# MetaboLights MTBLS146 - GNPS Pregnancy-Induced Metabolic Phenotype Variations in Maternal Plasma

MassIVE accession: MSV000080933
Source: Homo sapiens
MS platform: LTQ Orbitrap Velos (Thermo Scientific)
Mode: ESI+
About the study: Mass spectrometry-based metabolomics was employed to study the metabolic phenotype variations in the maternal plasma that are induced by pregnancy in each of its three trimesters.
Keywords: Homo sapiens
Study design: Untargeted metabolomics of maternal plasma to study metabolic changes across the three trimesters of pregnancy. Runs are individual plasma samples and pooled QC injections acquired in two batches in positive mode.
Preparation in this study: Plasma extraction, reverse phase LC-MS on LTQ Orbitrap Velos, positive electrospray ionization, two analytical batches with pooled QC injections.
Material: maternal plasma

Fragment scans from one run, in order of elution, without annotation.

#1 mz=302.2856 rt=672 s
-----
- pic 103.111 intensité 108
- pic 104.084 intensité 292
- pic 131.130 intensité 211
- pic 132.089 intensité 831
- pic 158.148 intensité 128
- pic 173.150 intensité 136
- pic 176.133 intensité 74
- pic 183.172 intensité 211
- pic 201.137 intensité 999
- pic 202.128 intensité 410
- pic 228.283 intensité 88
- pic 246.304 intensité 188
- pic 284.344 intensité 70
- pic 285.276 intensité 246
-----

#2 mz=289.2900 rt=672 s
-----
- pic 89.107 intensité 439
- pic 90.063 intensité 95
- pic 104.135 intensité 64
- pic 107.139 intensité 999
- pic 118.145 intensité 58
- pic 131.151 intensité 41
- pic 144.162 intensité 45
- pic 145.173 intensité 51
- pic 189.227 intensité 39
- pic 227.285 intensité 85
- pic 243.191 intensité 62
- pic 259.934 intensité 41
- pic 261.248 intensité 57
- pic 272.182 intensité 74
-----

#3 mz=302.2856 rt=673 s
-----
- pic 90.114 intensité 46
- pic 103.143 intensité 115
- pic 131.154 intensité 205
- pic 132.147 intensité 862
- pic 150.144 intensité 66
- pic 155.171 intensité 51
- pic 158.190 intensité 134
- pic 173.194 intensité 149
- pic 176.203 intensité 91
- pic 183.210 intensité 219
- pic 201.196 intensité 999
- pic 202.175 intensité 413
- pic 220.258 intensité 47
- pic 285.286 intensité 199
-----

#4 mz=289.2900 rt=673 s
-----
- pic 132.109 intensité 212
- pic 145.175 intensité 320
- pic 159.159 intensité 170
- pic 173.170 intensité 233
- pic 179.113 intensité 209
- pic 201.203 intensité 285
- pic 219.959 intensité 262
- pic 232.165 intensité 250
- pic 241.208 intensité 198
- pic 247.194 intensité 227
- pic 257.196 intensité 999
- pic 261.249 intensité 470
- pic 263.238 intensité 221
- pic 275.140 intensité 171
-----

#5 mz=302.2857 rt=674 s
-----
- pic 103.083 intensité 108
- pic 104.089 intensité 301
- pic 131.087 intensité 217
- pic 132.092 intensité 800
- pic 150.085 intensité 69
- pic 158.145 intensité 115
- pic 173.106 intensité 114
- pic 176.142 intensité 96
- pic 183.139 intensité 185
- pic 201.157 intensité 999
- pic 202.130 intensité 399
- pic 228.208 intensité 82
- pic 246.256 intensité 154
- pic 285.242 intensité 208
-----

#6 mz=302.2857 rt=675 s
-----
- pic 103.107 intensité 105
- pic 104.111 intensité 304
- pic 131.143 intensité 195
- pic 132.108 intensité 853
- pic 150.174 intensité 73
- pic 158.158 intensité 122
- pic 173.156 intensité 140
- pic 176.147 intensité 82
- pic 183.164 intensité 213
- pic 201.152 intensité 999
- pic 202.166 intensité 419
- pic 228.222 intensité 100
- pic 246.260 intensité 162
- pic 285.256 intensité 138
-----

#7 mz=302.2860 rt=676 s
-----
- pic 103.118 intensité 108
- pic 104.130 intensité 302
- pic 131.122 intensité 200
- pic 132.136 intensité 869
- pic 150.132 intensité 84
- pic 158.172 intensité 122
- pic 173.173 intensité 140
- pic 176.185 intensité 87
- pic 183.174 intensité 219
- pic 201.181 intensité 999
- pic 202.155 intensité 412
- pic 228.278 intensité 90
- pic 246.293 intensité 156
- pic 285.272 intensité 164
-----

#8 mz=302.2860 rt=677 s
-----
- pic 103.089 intensité 129
- pic 104.089 intensité 324
- pic 131.105 intensité 200
- pic 132.112 intensité 857
- pic 150.101 intensité 81
- pic 158.134 intensité 123
- pic 173.114 intensité 117
- pic 176.172 intensité 94
- pic 183.159 intensité 235
- pic 201.144 intensité 999
- pic 202.119 intensité 448
- pic 228.218 intensité 97
- pic 246.250 intensité 149
- pic 285.271 intensité 146
-----

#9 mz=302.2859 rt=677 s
-----
- pic 103.119 intensité 123
- pic 104.112 intensité 309
- pic 131.170 intensité 239
- pic 132.113 intensité 951
- pic 150.125 intensité 77
- pic 158.150 intensité 170
- pic 173.149 intensité 157
- pic 176.149 intensité 98
- pic 183.144 intensité 220
- pic 201.150 intensité 999
- pic 202.145 intensité 451
- pic 228.273 intensité 109
- pic 246.290 intensité 181
- pic 285.255 intensité 133
-----

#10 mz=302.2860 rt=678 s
-----
- pic 103.115 intensité 139
- pic 104.104 intensité 342
- pic 131.116 intensité 250
- pic 132.106 intensité 999
- pic 150.156 intensité 87
- pic 158.158 intensité 141
- pic 173.159 intensité 136
- pic 176.175 intensité 126
- pic 183.139 intensité 240
- pic 201.158 intensité 971
- pic 202.146 intensité 450
- pic 228.249 intensité 94
- pic 246.256 intensité 183
- pic 285.254 intensité 92
-----

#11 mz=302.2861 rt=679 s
-----
- pic 103.100 intensité 152
- pic 104.096 intensité 350
- pic 131.109 intensité 273
- pic 132.092 intensité 989
- pic 150.104 intensité 104
- pic 158.151 intensité 160
- pic 173.154 intensité 130
- pic 176.146 intensité 126
- pic 183.147 intensité 224
- pic 201.183 intensité 999
- pic 202.160 intensité 432
- pic 228.225 intensité 84
- pic 246.284 intensité 186
- pic 284.322 intensité 86
-----

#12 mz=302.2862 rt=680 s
-----
- pic 103.131 intensité 159
- pic 104.116 intensité 376
- pic 131.130 intensité 257
- pic 132.105 intensité 999
- pic 150.113 intensité 82
- pic 158.134 intensité 151
- pic 173.146 intensité 110
- pic 176.145 intensité 134
- pic 183.137 intensité 167
- pic 201.146 intensité 874
- pic 202.151 intensité 375
- pic 228.237 intensité 74
- pic 246.232 intensité 145
- pic 284.357 intensité 81
-----

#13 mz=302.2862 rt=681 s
-----
- pic 103.107 intensité 140
- pic 104.101 intensité 342
- pic 131.124 intensité 266
- pic 132.124 intensité 999
- pic 150.134 intensité 87
- pic 155.099 intensité 49
- pic 158.146 intensité 158
- pic 173.159 intensité 105
- pic 176.160 intensité 116
- pic 183.156 intensité 175
- pic 201.168 intensité 744
- pic 202.147 intensité 340
- pic 228.252 intensité 70
- pic 246.258 intensité 145
-----

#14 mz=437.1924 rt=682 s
-----
- pic 243.227 intensité 35
- pic 259.160 intensité 26
- pic 303.181 intensité 999
- pic 304.192 intensité 26
- pic 377.205 intensité 43
- pic 391.304 intensité 26
- pic 405.187 intensité 31
- pic 407.253 intensité 97
- pic 409.198 intensité 20
- pic 419.204 intensité 100
-----

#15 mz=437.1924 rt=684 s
-----
- pic 243.256 intensité 24
- pic 259.272 intensité 28
- pic 261.299 intensité 21
- pic 303.231 intensité 999
- pic 304.233 intensité 49
- pic 377.333 intensité 32
- pic 391.342 intensité 27
- pic 405.216 intensité 48
- pic 407.323 intensité 101
- pic 409.335 intensité 24
- pic 419.289 intensité 116
-----

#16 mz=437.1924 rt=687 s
-----
- pic 243.178 intensité 24
- pic 259.111 intensité 23
- pic 303.218 intensité 999
- pic 304.267 intensité 33
- pic 377.354 intensité 38
- pic 391.331 intensité 27
- pic 401.379 intensité 28
- pic 405.304 intensité 57
- pic 407.278 intensité 80
- pic 418.427 intensité 23
- pic 419.304 intensité 116
-----

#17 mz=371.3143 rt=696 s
-----
- pic 111.111 intensité 151
- pic 129.101 intensité 514
- pic 147.076 intensité 381
- pic 223.092 intensité 20
- pic 241.202 intensité 350
- pic 259.283 intensité 999
- pic 311.105 intensité 155
- pic 325.327 intensité 25
- pic 339.153 intensité 130
- pic 353.352 intensité 52
-----

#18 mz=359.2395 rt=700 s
-----
- pic 167.172 intensité 60
- pic 185.184 intensité 209
- pic 216.212 intensité 64
- pic 247.206 intensité 69
- pic 275.324 intensité 69
- pic 285.165 intensité 96
- pic 299.019 intensité 999
- pic 309.321 intensité 62
- pic 313.387 intensité 166
- pic 315.351 intensité 125
- pic 317.289 intensité 61
- pic 323.180 intensité 78
- pic 327.244 intensité 580
- pic 341.325 intensité 920
-----

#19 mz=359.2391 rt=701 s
-----
- pic 185.110 intensité 266
- pic 211.226 intensité 58
- pic 247.188 intensité 60
- pic 285.263 intensité 101
- pic 295.340 intensité 74
- pic 299.071 intensité 999
- pic 303.283 intensité 142
- pic 312.330 intensité 111
- pic 313.285 intensité 204
- pic 315.256 intensité 82
- pic 327.374 intensité 343
- pic 329.130 intensité 78
- pic 331.372 intensité 56
- pic 341.344 intensité 754
-----

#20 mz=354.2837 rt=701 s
-----
- pic 103.118 intensité 999
- pic 175.103 intensité 839
- pic 335.289 intensité 24
- pic 337.357 intensité 221
-----

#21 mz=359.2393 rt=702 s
-----
- pic 167.087 intensité 49
- pic 185.096 intensité 387
- pic 283.298 intensité 48
- pic 285.124 intensité 91
- pic 299.040 intensité 999
- pic 303.329 intensité 98
- pic 309.275 intensité 55
- pic 313.236 intensité 131
- pic 315.275 intensité 126
- pic 323.296 intensité 123
- pic 327.243 intensité 275
- pic 331.271 intensité 72
- pic 341.371 intensité 670
- pic 342.387 intensité 55
-----

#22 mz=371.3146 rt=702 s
-----
- pic 111.111 intensité 146
- pic 129.103 intensité 530
- pic 147.099 intensité 386
- pic 241.208 intensité 370
- pic 259.268 intensité 999
- pic 311.096 intensité 150
- pic 339.141 intensité 93
- pic 353.343 intensité 35
- pic 355.278 intensité 34
-----

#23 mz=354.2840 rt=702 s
-----
- pic 103.084 intensité 999
- pic 175.092 intensité 865
- pic 337.287 intensité 184
-----

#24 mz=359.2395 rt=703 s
-----
- pic 167.153 intensité 48
- pic 185.146 intensité 297
- pic 243.274 intensité 52
- pic 285.289 intensité 91
- pic 287.244 intensité 59
- pic 299.067 intensité 999
- pic 303.155 intensité 213
- pic 313.195 intensité 107
- pic 315.114 intensité 296
- pic 323.379 intensité 49
- pic 327.208 intensité 475
- pic 331.345 intensité 77
- pic 341.346 intensité 742
- pic 342.322 intensité 77
-----

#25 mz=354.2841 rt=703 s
-----
- pic 103.120 intensité 999
- pic 119.095 intensité 21
- pic 175.121 intensité 862
- pic 337.336 intensité 185
-----

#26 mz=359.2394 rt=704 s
-----
- pic 167.169 intensité 68
- pic 185.168 intensité 265
- pic 247.211 intensité 44
- pic 285.134 intensité 73
- pic 299.109 intensité 999
- pic 303.252 intensité 58
- pic 312.324 intensité 57
- pic 313.282 intensité 148
- pic 315.288 intensité 156
- pic 317.288 intensité 48
- pic 323.308 intensité 83
- pic 327.267 intensité 382
- pic 331.156 intensité 56
- pic 341.332 intensité 740
-----

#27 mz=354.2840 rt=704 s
-----
- pic 103.125 intensité 999
- pic 175.088 intensité 838
- pic 337.261 intensité 196
-----

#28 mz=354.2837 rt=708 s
-----
- pic 103.116 intensité 999
- pic 175.078 intensité 801
- pic 337.327 intensité 201
-----

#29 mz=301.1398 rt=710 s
-----
- pic 171.077 intensité 139
- pic 189.138 intensité 71
- pic 217.163 intensité 67
- pic 227.254 intensité 68
- pic 241.192 intensité 58
- pic 244.297 intensité 55
- pic 245.117 intensité 999
- pic 255.057 intensité 182
- pic 256.238 intensité 75
- pic 257.171 intensité 130
- pic 269.147 intensité 200
- pic 272.255 intensité 87
- pic 273.337 intensité 77
- pic 283.279 intensité 742
-----

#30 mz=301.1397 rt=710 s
-----
- pic 161.065 intensité 71
- pic 171.143 intensité 74
- pic 175.214 intensité 40
- pic 189.175 intensité 70
- pic 213.248 intensité 55
- pic 217.268 intensité 76
- pic 227.193 intensité 58
- pic 243.262 intensité 43
- pic 245.139 intensité 999
- pic 255.144 intensité 160
- pic 257.254 intensité 123
- pic 269.241 intensité 146
- pic 272.326 intensité 63
- pic 283.300 intensité 534
-----

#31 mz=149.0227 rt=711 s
-----
- pic 85.012 intensité 29
- pic 107.090 intensité 216
- pic 116.989 intensité 999
- pic 118.986 intensité 204
- pic 121.035 intensité 856
- pic 122.154 intensité 81
- pic 129.060 intensité 40
- pic 132.065 intensité 47
- pic 133.124 intensité 21
- pic 140.173 intensité 31
-----

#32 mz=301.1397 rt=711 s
-----
- pic 170.951 intensité 152
- pic 187.217 intensité 70
- pic 189.082 intensité 90
- pic 213.210 intensité 54
- pic 245.134 intensité 999
- pic 255.261 intensité 165
- pic 257.277 intensité 182
- pic 265.312 intensité 51
- pic 269.176 intensité 270
- pic 271.218 intensité 63
- pic 272.254 intensité 82
- pic 273.331 intensité 79
- pic 282.353 intensité 55
- pic 283.260 intensité 531
-----

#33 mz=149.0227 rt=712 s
-----
- pic 84.988 intensité 68
- pic 93.081 intensité 145
- pic 94.110 intensité 27
- pic 117.007 intensité 999
- pic 118.975 intensité 234
- pic 121.155 intensité 927
- pic 126.080 intensité 31
- pic 129.069 intensité 30
- pic 131.142 intensité 62
- pic 135.027 intensité 34
-----

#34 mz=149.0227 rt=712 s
-----
- pic 84.944 intensité 28
- pic 105.138 intensité 40
- pic 107.095 intensité 198
- pic 116.972 intensité 999
- pic 119.057 intensité 291
- pic 121.047 intensité 918
- pic 122.114 intensité 57
- pic 128.985 intensité 42
- pic 130.087 intensité 27
- pic 131.103 intensité 103
- pic 133.117 intensité 39
- pic 144.958 intensité 56
-----

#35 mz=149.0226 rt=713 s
-----
- pic 57.080 intensité 23
- pic 93.058 intensité 179
- pic 105.065 intensité 67
- pic 116.979 intensité 807
- pic 119.052 intensité 227
- pic 121.022 intensité 999
- pic 122.041 intensité 44
- pic 131.088 intensité 122
- pic 132.083 intensité 35
- pic 135.058 intensité 27
- pic 144.931 intensité 32
-----

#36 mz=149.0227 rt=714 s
-----
- pic 79.087 intensité 21
- pic 81.073 intensité 52
- pic 85.076 intensité 31
- pic 93.081 intensité 118
- pic 105.008 intensité 29
- pic 107.126 intensité 165
- pic 117.038 intensité 999
- pic 119.059 intensité 226
- pic 121.088 intensité 756
- pic 128.903 intensité 42
- pic 131.145 intensité 60
-----

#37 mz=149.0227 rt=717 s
-----
- pic 84.950 intensité 41
- pic 93.107 intensité 128
- pic 103.141 intensité 30
- pic 105.083 intensité 49
- pic 106.093 intensité 29
- pic 107.134 intensité 161
- pic 116.996 intensité 999
- pic 118.964 intensité 234
- pic 120.040 intensité 24
- pic 122.146 intensité 52
- pic 131.158 intensité 43
- pic 135.043 intensité 38
- pic 145.033 intensité 43
-----

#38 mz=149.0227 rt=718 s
-----
- pic 85.045 intensité 37
- pic 93.125 intensité 136
- pic 105.084 intensité 23
- pic 106.045 intensité 27
- pic 116.970 intensité 999
- pic 118.970 intensité 236
- pic 121.055 intensité 758
- pic 122.145 intensité 51
- pic 128.981 intensité 25
- pic 131.096 intensité 68
- pic 135.028 intensité 25
- pic 141.013 intensité 35
-----

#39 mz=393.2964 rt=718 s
-----
- pic 281.231 intensité 999
- pic 281.831 intensité 31
- pic 337.279 intensité 26
- pic 347.317 intensité 27
- pic 361.335 intensité 50
- pic 375.384 intensité 122
-----

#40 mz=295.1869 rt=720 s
-----
- pic 183.099 intensité 368
- pic 232.925 intensité 999
- pic 235.237 intensité 49
- pic 237.172 intensité 49
- pic 249.283 intensité 54
- pic 251.217 intensité 93
- pic 259.229 intensité 58
- pic 262.308 intensité 66
- pic 263.221 intensité 247
- pic 264.202 intensité 66
- pic 265.114 intensité 139
- pic 267.270 intensité 77
- pic 277.303 intensité 708
- pic 280.307 intensité 48
-----

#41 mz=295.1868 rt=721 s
-----
- pic 183.059 intensité 567
- pic 219.042 intensité 56
- pic 222.998 intensité 54
- pic 232.909 intensité 999
- pic 237.160 intensité 39
- pic 249.229 intensité 40
- pic 251.134 intensité 106
- pic 252.277 intensité 39
- pic 259.220 intensité 44
- pic 263.258 intensité 221
- pic 265.116 intensité 130
- pic 266.282 intensité 39
- pic 267.258 intensité 57
- pic 277.281 intensité 654
-----

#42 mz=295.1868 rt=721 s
-----
- pic 183.060 intensité 999
- pic 223.141 intensité 50
- pic 232.911 intensité 771
- pic 238.242 intensité 51
- pic 249.268 intensité 39
- pic 251.145 intensité 72
- pic 252.119 intensité 35
- pic 259.077 intensité 45
- pic 262.255 intensité 50
- pic 263.207 intensité 233
- pic 264.317 intensité 102
- pic 265.237 intensité 114
- pic 267.126 intensité 42
- pic 277.283 intensité 675
-----

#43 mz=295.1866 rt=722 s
-----
- pic 151.099 intensité 26
- pic 165.151 intensité 33
- pic 171.159 intensité 26
- pic 183.097 intensité 999
- pic 189.189 intensité 25
- pic 223.117 intensité 31
- pic 232.940 intensité 626
- pic 251.201 intensité 55
- pic 263.298 intensité 140
- pic 264.305 intensité 60
- pic 265.217 intensité 99
- pic 266.095 intensité 47
- pic 267.271 intensité 40
- pic 276.321 intensité 40
-----

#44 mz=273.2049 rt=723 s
-----
- pic 111.113 intensité 41
- pic 129.052 intensité 67
- pic 143.079 intensité 757
- pic 161.091 intensité 999
- pic 228.225 intensité 21
- pic 230.131 intensité 21
- pic 241.233 intensité 179
- pic 255.280 intensité 24
-----

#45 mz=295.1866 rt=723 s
-----
- pic 121.133 intensité 38
- pic 183.042 intensité 999
- pic 232.855 intensité 603
- pic 233.799 intensité 44
- pic 238.196 intensité 38
- pic 249.263 intensité 63
- pic 259.121 intensité 51
- pic 263.237 intensité 186
- pic 265.191 intensité 104
- pic 267.192 intensité 59
- pic 277.238 intensité 350
- pic 278.316 intensité 37
- pic 279.287 intensité 32
- pic 280.258 intensité 69
-----

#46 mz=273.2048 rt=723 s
-----
- pic 111.093 intensité 40
- pic 129.082 intensité 59
- pic 143.087 intensité 736
- pic 161.056 intensité 999
- pic 241.118 intensité 142
- pic 255.172 intensité 25
-----

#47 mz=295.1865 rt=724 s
-----
- pic 179.124 intensité 37
- pic 183.054 intensité 999
- pic 211.204 intensité 35
- pic 223.029 intensité 58
- pic 232.895 intensité 644
- pic 235.134 intensité 38
- pic 237.050 intensité 38
- pic 245.236 intensité 39
- pic 251.210 intensité 41
- pic 263.193 intensité 130
- pic 264.931 intensité 115
- pic 266.111 intensité 43
- pic 267.244 intensité 39
- pic 277.286 intensité 366
-----

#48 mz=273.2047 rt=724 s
-----
- pic 129.124 intensité 58
- pic 143.110 intensité 774
- pic 161.083 intensité 999
- pic 241.191 intensité 143
-----

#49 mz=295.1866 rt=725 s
-----
- pic 183.054 intensité 999
- pic 193.136 intensité 29
- pic 199.059 intensité 32
- pic 223.147 intensité 58
- pic 232.878 intensité 809
- pic 233.972 intensité 28
- pic 235.240 intensité 30
- pic 259.292 intensité 28
- pic 263.269 intensité 93
- pic 264.268 intensité 40
- pic 265.211 intensité 126
- pic 278.338 intensité 25
- pic 279.183 intensité 35
- pic 286.804 intensité 35
-----

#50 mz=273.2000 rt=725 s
-----
- pic 111.070 intensité 36
- pic 129.073 intensité 64
- pic 143.079 intensité 777
- pic 161.076 intensité 999
- pic 241.204 intensité 188
-----

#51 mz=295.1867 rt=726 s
-----
- pic 183.067 intensité 999
- pic 218.812 intensité 45
- pic 223.076 intensité 51
- pic 232.894 intensité 893
- pic 235.175 intensité 36
- pic 251.061 intensité 102
- pic 253.287 intensité 36
- pic 263.307 intensité 200
- pic 264.290 intensité 86
- pic 265.174 intensité 170
- pic 267.274 intensité 47
- pic 277.281 intensité 383
- pic 279.190 intensité 34
- pic 281.309 intensité 39
-----

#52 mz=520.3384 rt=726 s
-----
- pic 185.117 intensité 21
- pic 502.428 intensité 999
- pic 503.077 intensité 592
-----

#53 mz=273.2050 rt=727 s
-----
- pic 129.075 intensité 59
- pic 143.065 intensité 750
- pic 161.075 intensité 999
- pic 228.230 intensité 21
- pic 241.124 intensité 164
- pic 255.254 intensité 23
-----

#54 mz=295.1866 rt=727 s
-----
- pic 183.084 intensité 999
- pic 218.945 intensité 34
- pic 232.957 intensité 880
- pic 233.947 intensité 42
- pic 235.027 intensité 36
- pic 237.111 intensité 29
- pic 249.253 intensité 36
- pic 250.300 intensité 34
- pic 251.089 intensité 99
- pic 252.215 intensité 28
- pic 264.203 intensité 81
- pic 265.229 intensité 154
- pic 267.229 intensité 63
- pic 281.244 intensité 25
-----

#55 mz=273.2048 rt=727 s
-----
- pic 111.115 intensité 48
- pic 129.065 intensité 76
- pic 143.046 intensité 792
- pic 161.038 intensité 999
- pic 215.121 intensité 20
- pic 228.209 intensité 25
- pic 229.228 intensité 33
- pic 241.124 intensité 177
- pic 255.271 intensité 25
-----

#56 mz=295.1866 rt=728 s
-----
- pic 183.045 intensité 810
- pic 223.192 intensité 37
- pic 232.917 intensité 999
- pic 233.949 intensité 48
- pic 245.310 intensité 42
- pic 250.802 intensité 106
- pic 251.970 intensité 31
- pic 263.179 intensité 144
- pic 264.179 intensité 119
- pic 265.131 intensité 92
- pic 266.191 intensité 35
- pic 267.124 intensité 86
- pic 277.281 intensité 360
- pic 279.050 intensité 47
-----

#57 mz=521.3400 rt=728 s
-----
- pic 443.460 intensité 24
- pic 502.597 intensité 999
- pic 503.428 intensité 855
- pic 504.301 intensité 65
-----

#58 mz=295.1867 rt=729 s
-----
- pic 171.178 intensité 34
- pic 183.054 intensité 833
- pic 218.854 intensité 44
- pic 223.164 intensité 47
- pic 232.899 intensité 999
- pic 233.906 intensité 69
- pic 251.025 intensité 101
- pic 252.241 intensité 31
- pic 259.228 intensité 45
- pic 263.294 intensité 144
- pic 264.252 intensité 88
- pic 265.142 intensité 97
- pic 267.273 intensité 46
- pic 277.282 intensité 292
-----

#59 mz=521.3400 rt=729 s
-----
- pic 185.198 intensité 39
- pic 502.614 intensité 999
- pic 503.451 intensité 623
- pic 504.278 intensité 29
-----

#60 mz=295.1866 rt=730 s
-----
- pic 183.062 intensité 521
- pic 203.074 intensité 29
- pic 232.953 intensité 999
- pic 233.875 intensité 71
- pic 237.228 intensité 47
- pic 251.067 intensité 67
- pic 254.131 intensité 42
- pic 259.239 intensité 39
- pic 262.214 intensité 32
- pic 263.317 intensité 174
- pic 265.165 intensité 126
- pic 267.204 intensité 57
- pic 276.758 intensité 43
- pic 279.277 intensité 54
-----
